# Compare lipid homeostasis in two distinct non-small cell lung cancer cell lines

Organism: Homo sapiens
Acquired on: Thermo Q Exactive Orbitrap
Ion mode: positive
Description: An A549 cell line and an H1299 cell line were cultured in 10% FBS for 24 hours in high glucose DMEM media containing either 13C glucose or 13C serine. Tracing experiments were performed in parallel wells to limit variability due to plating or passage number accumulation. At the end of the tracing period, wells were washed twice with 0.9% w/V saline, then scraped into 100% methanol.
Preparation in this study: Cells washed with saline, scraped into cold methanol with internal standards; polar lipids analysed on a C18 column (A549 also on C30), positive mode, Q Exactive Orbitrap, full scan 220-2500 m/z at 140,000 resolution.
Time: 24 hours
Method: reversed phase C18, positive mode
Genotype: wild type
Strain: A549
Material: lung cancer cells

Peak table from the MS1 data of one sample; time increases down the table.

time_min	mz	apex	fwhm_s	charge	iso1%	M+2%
6.01	429.1207	4.8e5	9	1	25	36
6.01	255.2427	4.5e5	8	1	17	-
6.01	270.2423	4.4e5	6	1	22	-
6.01	200.2007	4.1e5	6	-	-	-
6.01	839.2852	3.1e5	6	1	51	-
6.01	261.1246	2.8e5	8	1	22	-
6.02	205.0858	3.4e6	8	1	14	-
6.02	491.1113	9.3e5	9	1	20	8
6.02	854.5828	5.1e5	7	1	46	14
6.02	513.0934	4.4e5	10	1	33	-
6.02	453.1652	4.0e5	7	1	20	-
6.02	317.1143	2.9e5	7	1	19	-
6.02	579.2922	2.8e5	4	1	44	-
6.04	230.2476	1.3e6	8	1	14	-
6.04	367.1783	2.7e5	99	-	-	-
6.05	488.3575	8.7e5	6	1	25	-
6.05	273.1845	4.1e5	8	1	21	-
6.07	810.5573	6.1e5	7	1	44	13
6.07	363.2865	3.9e5	7	1	20	-
6.07	322.2712	3.5e5	6	1	17	-
6.07	282.2786	3.4e5	6	1	20	-
6.08	393.3082	2.1e6	6	1	19	4
6.08	371.3261	2.1e6	6	1	24	4
6.08	271.2199	1.4e6	7	1	15	4
6.08	268.2631	1.3e6	6	1	20	-
6.08	275.1433	2.5e5	7	-	-	-
6.10	355.0694	4.9e5	5	1	28	17
6.11	411.0933	8.8e5	5	1	28	18
6.11	371.1008	5.0e5	5	1	24	18
6.11	444.3315	4.6e5	6	1	38	-
6.13	353.1507	2.1e6	8	1	23	3
6.13	766.5312	7.5e5	7	1	43	12
6.13	313.1580	4.2e5	8	1	27	-
6.13	331.1684	3.0e5	9	1	23	-
6.13	295.1478	6.2e5	7	1	26	-
6.13	291.1929	2.4e5	7	1	17	-
6.15	468.3082	7.5e5	6	1	29	6
6.15	490.2901	2.4e5	6	-	-	-
6.17	383.1834	2.7e5	5	1	18	-
6.17	722.5048	8.7e5	7	1	40	11
